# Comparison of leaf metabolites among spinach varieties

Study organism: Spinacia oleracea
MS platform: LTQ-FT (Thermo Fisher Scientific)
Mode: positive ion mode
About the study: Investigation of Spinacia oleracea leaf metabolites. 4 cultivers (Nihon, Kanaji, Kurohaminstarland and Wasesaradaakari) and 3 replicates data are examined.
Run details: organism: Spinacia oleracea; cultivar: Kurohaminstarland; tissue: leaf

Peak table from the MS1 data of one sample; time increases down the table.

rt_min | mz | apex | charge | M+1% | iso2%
52.88 | 1114.729 | 7.3e3 | - | - | -
52.88 | 784.603 | 4.4e3 | - | - | -
52.88 | 641.268 | 4.3e3 | - | - | -
52.91 | 1132.739 | 7.0e3 | - | - | -
52.95 | 609.263 | 1.7e4 | 1 | 27 | -
52.95 | 188.019 | 8.6e3 | - | - | -
52.95 | 304.637 | 4.6e3 | - | - | -
53.04 | 1122.645 | 8.2e3 | - | - | -
53.07 | 811.921 | 9.4e3 | - | - | -
53.07 | 653.572 | 6.5e3 | - | - | -
53.10 | 379.038 | 4.0e4 | - | - | -
53.10 | 1215.567 | 7.7e3 | - | - | -
53.10 | 1218.780 | 5.7e3 | - | - | -
53.10 | 188.021 | 4.1e3 | - | - | -
53.12 | 655.376 | 1.5e4 | 1 | 44 | -
53.12 | 607.275 | 1.4e4 | 1 | 36 | -
53.12 | 617.440 | 6.4e3 | - | - | -
53.12 | 727.364 | 6.0e3 | - | - | -
53.15 | 236.184 | 3.7e4 | - | - | -
53.15 | 639.402 | 2.1e4 | 1 | 35 | -
53.15 | 766.514 | 6.0e3 | - | - | -
53.18 | 599.429 | 3.0e4 | - | - | -
53.18 | 599.372 | 8.7e3 | - | - | -
53.18 | 601.399 | 8.1e3 | - | - | -
53.18 | 308.711 | 8.1e3 | - | - | -
53.18 | 599.439 | 7.3e3 | - | - | -
53.18 | 588.470 | 6.6e3 | - | - | -
53.18 | 223.451 | 4.5e3 | - | - | -
53.18 | 380.042 | 4.4e3 | - | - | -
53.21 | 1225.695 | 1.5e4 | 1 | 75 | -
53.21 | 299.701 | 9.1e3 | - | - | -
53.21 | 1103.707 | 5.0e3 | - | - | -
53.24 | 766.532 | 4.8e3 | - | - | -
53.27 | 615.417 | 5.7e3 | - | - | -
53.30 | 394.237 | 5.0e3 | - | - | -
53.32 | 780.563 | 3.5e4 | 1 | 44 | -
53.32 | 600.422 | 3.4e4 | - | - | -
53.32 | 299.705 | 2.3e4 | 2 | 37 | -
53.32 | 600.432 | 1.2e4 | - | - | -
53.32 | 299.710 | 8.2e3 | 2 | 48 | -
53.32 | 299.708 | 6.4e3 | 2 | 62 | -
53.32 | 299.700 | 5.4e3 | - | - | -
53.32 | 649.411 | 5.3e3 | - | - | -
53.35 | 771.503 | 1.9e4 | 1 | 49 | -
53.35 | 587.467 | 1.3e4 | - | - | -
53.35 | 599.373 | 8.9e3 | 1 | 50 | -
53.35 | 683.075 | 6.7e3 | - | - | -
53.35 | 583.399 | 4.8e3 | - | - | -
53.38 | 787.477 | 2.2e4 | 1 | 55 | -
53.38 | 749.520 | 8.8e3 | - | - | -
53.38 | 377.036 | 4.9e3 | - | - | -
53.38 | 767.520 | 3.9e3 | - | - | -
53.41 | 236.184 | 5.0e4 | - | - | -
53.41 | 1200.767 | 1.0e4 | - | - | -
53.41 | 718.599 | 8.0e3 | - | - | -
53.41 | 188.019 | 7.9e3 | - | - | -
53.41 | 304.641 | 7.7e3 | - | - | -
53.44 | 1101.722 | 7.9e3 | - | - | -
53.47 | 402.811 | 9.8e3 | - | - | -
53.47 | 1218.776 | 5.1e3 | - | - | -
53.50 | 249.181 | 1.3e4 | - | - | -
53.50 | 1201.772 | 1.0e4 | - | - | -
53.50 | 692.583 | 6.5e3 | - | - | -
53.50 | 1125.621 | 4.5e3 | - | - | -
53.50 | 1123.742 | 4.3e3 | - | - | -
53.53 | 435.290 | 1.3e4 | - | - | -
53.53 | 266.233 | 1.2e4 | - | - | -
53.53 | 299.701 | 6.9e3 | - | - | -
53.53 | 1120.730 | 5.4e3 | - | - | -
53.53 | 189.018 | 5.2e3 | - | - | -
53.56 | 565.404 | 2.7e4 | 1 | 53 | -
53.56 | 610.267 | 4.9e3 | - | - | -
53.59 | 801.457 | 7.0e3 | - | - | -
53.62 | 633.415 | 8.1e3 | - | - | -
53.62 | 984.854 | 7.9e3 | - | - | -
53.65 | 764.531 | 6.2e3 | - | - | -
53.65 | 583.432 | 4.8e3 | - | - | -
53.68 | 1111.127 | 7.1e3 | - | - | -
53.71 | 189.016 | 6.4e3 | - | - | -
53.74 | 780.527 | 7.8e3 | - | - | -
53.74 | 553.596 | 6.0e3 | - | - | -
53.77 | 236.184 | 4.8e4 | - | - | -
53.80 | 188.019 | 8.0e3 | - | - | -
53.80 | 352.244 | 6.8e3 | - | - | -
53.80 | 1122.646 | 5.1e3 | - | - | -
53.83 | 811.920 | 6.1e3 | - | - | -
53.86 | 553.261 | 7.5e3 | - | - | -
53.86 | 280.248 | 6.6e3 | - | - | -
53.86 | 1288.175 | 5.7e3 | - | - | -
53.86 | 810.880 | 5.6e3 | - | - | -
53.89 | 304.641 | 6.8e3 | - | - | -
53.89 | 235.183 | 6.7e3 | - | - | -
53.89 | 1124.717 | 5.2e3 | - | - | -
53.93 | 470.357 | 5.8e3 | - | - | -
53.93 | 612.208 | 4.1e3 | - | - | -
53.96 | 235.182 | 2.3e4 | 1 | 19 | -
53.96 | 798.522 | 1.4e4 | - | - | -
53.96 | 235.165 | 1.2e4 | - | - | -
53.96 | 810.902 | 4.5e3 | - | - | -
53.99 | 1126.690 | 9.5e3 | - | - | -
53.99 | 189.018 | 5.3e3 | - | - | -
54.03 | 236.184 | 4.1e4 | - | - | -
54.03 | 813.492 | 2.9e4 | 1 | 52 | -
54.06 | 407.245 | 2.2e4 | - | - | -
54.06 | 381.035 | 1.3e4 | - | - | -
54.06 | 609.263 | 1.2e4 | - | - | -
54.06 | 728.535 | 9.7e3 | 2 | 100 | -
54.06 | 117.590 | 4.4e3 | - | - | -
54.09 | 806.579 | 5.8e4 | 1 | 56 | -
54.09 | 777.542 | 6.9e3 | - | - | -
54.09 | 727.364 | 6.1e3 | - | - | -
54.13 | 1384.812 | 1.6e4 | - | - | -
54.13 | 1214.781 | 1.0e4 | - | - | -
54.13 | 1495.704 | 7.2e3 | - | - | -
54.13 | 188.021 | 4.0e3 | - | - | -
54.16 | 407.746 | 1.5e4 | - | - | -
54.16 | 1132.738 | 1.3e4 | 1 | 73 | -
54.16 | 793.550 | 6.3e3 | - | - | -
54.16 | 714.565 | 5.1e3 | - | - | -
54.16 | 692.582 | 4.7e3 | - | - | -
54.19 | 565.404 | 1.4e4 | - | - | -
54.19 | 1181.775 | 8.4e3 | 2 | 152 | -
54.19 | 846.593 | 7.1e3 | - | - | -
54.23 | 595.472 | 4.5e3 | - | - | -
54.23 | 614.469 | 4.1e3 | - | - | -
54.26 | 776.539 | 2.1e4 | - | - | -
54.26 | 601.425 | 1.4e4 | - | - | -
54.26 | 859.605 | 1.2e4 | - | - | -
54.26 | 893.619 | 9.5e3 | - | - | -
54.26 | 699.596 | 9.2e3 | - | - | -
54.26 | 862.565 | 4.2e3 | - | - | -
54.29 | 862.605 | 2.9e4 | 1 | 64 | 16
54.29 | 584.418 | 1.5e4 | 1 | 17 | -
54.29 | 566.407 | 9.2e3 | - | - | -
54.29 | 1183.279 | 7.1e3 | - | - | -
54.33 | 876.620 | 1.4e4 | 1 | 61 | -
54.33 | 845.589 | 1.4e4 | - | - | -
54.33 | 1152.564 | 1.3e4 | 1 | 70 | -
54.33 | 1150.567 | 1.2e4 | - | - | -
54.33 | 1009.709 | 7.5e3 | 1 | 81 | -
54.33 | 585.451 | 7.0e3 | - | - | -
54.33 | 1146.755 | 4.9e3 | 1 | 62 | -
54.36 | 654.509 | 8.1e3 | - | - | -
54.36 | 757.526 | 5.0e3 | - | - | -
54.39 | 775.536 | 4.1e4 | - | - | -
54.39 | 407.245 | 2.4e4 | 2 | 79 | -
54.39 | 794.510 | 2.0e4 | 2 | 96 | -
54.39 | 892.616 | 1.4e4 | - | - | -
54.39 | 613.465 | 9.5e3 | - | - | -
54.39 | 1385.817 | 6.5e3 | - | - | -
54.43 | 820.594 | 1.2e4 | 1 | 54 | -
54.43 | 609.263 | 6.6e3 | - | - | -
54.46 | 1383.809 | 2.1e4 | - | - | -
54.46 | 1151.570 | 7.5e3 | - | - | -
54.46 | 728.534 | 7.2e3 | 1 | 56 | -
54.46 | 833.590 | 4.9e3 | - | - | -
54.50 | 378.030 | 1.6e4 | - | - | -
54.50 | 792.528 | 1.5e4 | 1 | 49 | -
54.50 | 792.547 | 1.3e4 | - | - | -
54.50 | 808.585 | 9.6e3 | - | - | -
54.50 | 188.019 | 6.4e3 | - | - | -
54.50 | 282.279 | 6.4e3 | - | - | -
54.53 | 1141.658 | 7.8e3 | - | - | -
54.53 | 1084.690 | 7.6e3 | - | - | -
54.53 | 1114.727 | 6.6e3 | - | - | -
54.53 | 795.571 | 4.3e3 | - | - | -
54.53 | 1122.642 | 4.3e3 | - | - | -
54.56 | 1106.671 | 6.7e3 | - | - | -
54.60 | 813.492 | 2.4e4 | 1 | 51 | -
54.60 | 797.518 | 2.1e4 | - | - | -
54.60 | 1198.182 | 7.6e3 | - | - | -
54.60 | 807.545 | 4.1e3 | - | - | -
54.67 | 1139.652 | 3.2e4 | - | - | -
54.67 | 235.177 | 2.0e4 | - | - | -
54.67 | 926.584 | 1.7e4 | 1 | 47 | -
54.67 | 1105.668 | 1.0e4 | - | - | -
54.67 | 1121.641 | 9.2e3 | - | - | -
54.67 | 1120.729 | 5.7e3 | - | - | -
54.67 | 280.248 | 4.5e3 | - | - | -
54.71 | 1123.614 | 1.2e4 | 1 | 65 | -
54.71 | 266.232 | 1.0e4 | - | - | -
54.71 | 1288.176 | 4.7e3 | - | - | -
54.74 | 726.360 | 1.9e4 | 1 | 37 | -
54.74 | 188.019 | 8.2e3 | - | - | -
54.74 | 117.590 | 4.9e3 | - | - | -
54.78 | 381.035 | 1.4e4 | - | - | -
54.78 | 806.542 | 9.8e3 | - | - | -
54.78 | 750.522 | 8.6e3 | - | - | -
54.78 | 740.522 | 6.3e3 | - | - | -
54.78 | 810.879 | 3.9e3 | - | - | -
54.81 | 235.182 | 2.2e4 | - | - | -
54.81 | 609.264 | 1.6e4 | - | - | -
54.81 | 897.628 | 1.1e4 | - | - | -
54.81 | 235.165 | 9.2e3 | - | - | -
54.81 | 694.495 | 7.0e3 | - | - | -
54.81 | 1115.732 | 5.7e3 | - | - | -
54.85 | 1140.656 | 2.1e4 | - | - | -
54.85 | 683.074 | 9.1e3 | - | - | -
54.85 | 811.498 | 7.9e3 | - | - | -
54.85 | 1126.687 | 7.8e3 | - | - | -
